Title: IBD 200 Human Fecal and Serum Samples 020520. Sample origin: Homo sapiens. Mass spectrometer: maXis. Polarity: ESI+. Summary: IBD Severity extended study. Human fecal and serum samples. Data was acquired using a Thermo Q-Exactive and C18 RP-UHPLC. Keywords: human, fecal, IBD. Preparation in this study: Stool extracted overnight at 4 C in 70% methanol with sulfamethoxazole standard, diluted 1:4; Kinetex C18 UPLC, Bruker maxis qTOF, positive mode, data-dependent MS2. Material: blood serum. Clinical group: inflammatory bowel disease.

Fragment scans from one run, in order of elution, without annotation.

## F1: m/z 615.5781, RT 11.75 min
90.9786[8],132.9868[5],205.0399[6],237.1111[6],311.1400[9],351.1750[5],613.3291[11],613.5423[4],615.5709[100]

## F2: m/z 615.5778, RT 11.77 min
104.9920[5],132.9900[6],179.0658[7],197.0785[6],209.0772[5],269.1365[5],277.1823[5],317.0945[5],355.1654[6],361.1526[6],612.3275[7],613.3289[35],613.3953[9],613.5010[8],615.5696[100]

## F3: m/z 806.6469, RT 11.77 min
86.0964[2],124.9997[2],146.9817[8],184.0718[100],226.9476[3],235.1307[2],485.2621[2],603.5201[3],621.4746[7],622.4824[3],623.4829[3],625.5086[5],626.5060[6],627.5299[2],672.6107[13],673.6208[4],745.4579[8],746.4592[3],749.4940[7],804.5378[11],806.6386[44]

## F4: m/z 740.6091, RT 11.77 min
184.0733[15],209.0725[5],299.0855[5],423.1901[5],437.2137[7],670.5912[9],671.6020[16],672.6198[100],673.6257[55],674.6360[11],675.6277[7],737.3494[6],737.4630[6],737.6196[8]

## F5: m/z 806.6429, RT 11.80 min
86.0962[6],146.9818[3],184.0725[100],185.0766[4],197.0770[2],603.5172[2],621.4667[2],622.4814[5],625.5085[5],672.6169[12],673.6243[7],745.4663[7],749.5009[6],750.4941[3],804.5356[6],806.6397[29]

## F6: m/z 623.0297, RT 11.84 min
193.1204[13],221.0779[12],237.1126[25],239.1266[12],251.1312[14],264.2708[26],271.1327[12],295.1434[21],413.9639[11],415.9683[30],455.9721[20],465.2378[17],475.9870[26],477.9829[32],478.9994[14],539.9976[100],558.0020[21],559.0051[13],621.3432[14],621.3994[21],621.5157[21],623.0266[89]

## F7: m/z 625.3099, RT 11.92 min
135.0027[5],172.9768[3],201.0517[2],223.0861[3],226.9464[3],295.1553[3],311.1432[3],331.9472[4],365.1530[3],381.1881[3],455.9787[4],456.9803[3],475.9856[3],477.9787[4],539.9958[12],558.0124[6],559.1255[3],622.0225[100],623.0178[32],623.3055[4],623.3403[5],625.3183[4]

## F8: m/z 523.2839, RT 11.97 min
64.9771[17],90.9768[55],123.0403[51],132.9884[36],137.0580[21],163.0717[25],179.0679[28],193.0810[34],209.0783[21],223.0943[46],226.9520[20],235.1312[27],237.1101[44],270.3126[19],279.1534[21],293.1320[35],295.1484[16],307.1489[17],351.1808[24],520.2609[51],521.2228[27],521.2656[100]

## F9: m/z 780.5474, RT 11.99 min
86.0968[13],146.9812[60],184.0728[34],185.0768[2],191.1003[2],441.2318[2],465.2351[3],478.3238[1],575.4990[22],576.4985[7],577.5128[9],578.5138[2],597.4777[68],598.4804[25],599.4893[18],600.4929[3],721.4682[62],722.4715[27],723.4802[14],724.4818[6],780.5399[100]

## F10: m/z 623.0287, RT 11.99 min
191.0285[8],207.9477[8],244.9363[8],269.9384[8],293.1432[8],325.1567[8],331.9547[13],332.9531[9],353.0923[9],393.9650[21],413.9756[11],415.9658[10],475.9866[19],477.9794[20],478.9895[13],539.9980[84],540.9891[24],558.0078[22],559.0165[10],619.4002[8],620.3937[9],623.0222[100]

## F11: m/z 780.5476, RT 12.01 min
86.0963[13],146.9816[70],184.0726[36],415.2169[2],441.2435[2],465.2320[3],524.3073[2],575.4961[28],576.5015[9],577.5131[7],578.5124[3],597.4782[72],598.4829[30],599.4935[16],600.4989[6],721.4675[69],722.4749[29],723.4827[15],724.4840[5],725.4905[2],778.5479[2],780.5412[100]

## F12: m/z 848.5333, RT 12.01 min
86.0973[3],146.9788[9],216.9165[2],226.9551[3],465.2398[3],575.4846[3],597.4788[16],598.4714[5],599.4953[3],721.4682[18],722.4742[9],723.4859[9],724.4794[3],725.5121[3],780.5383[100],781.4527[2],781.5450[63],782.5545[29],783.5530[13],784.5604[3],793.5029[2],848.5445[5]
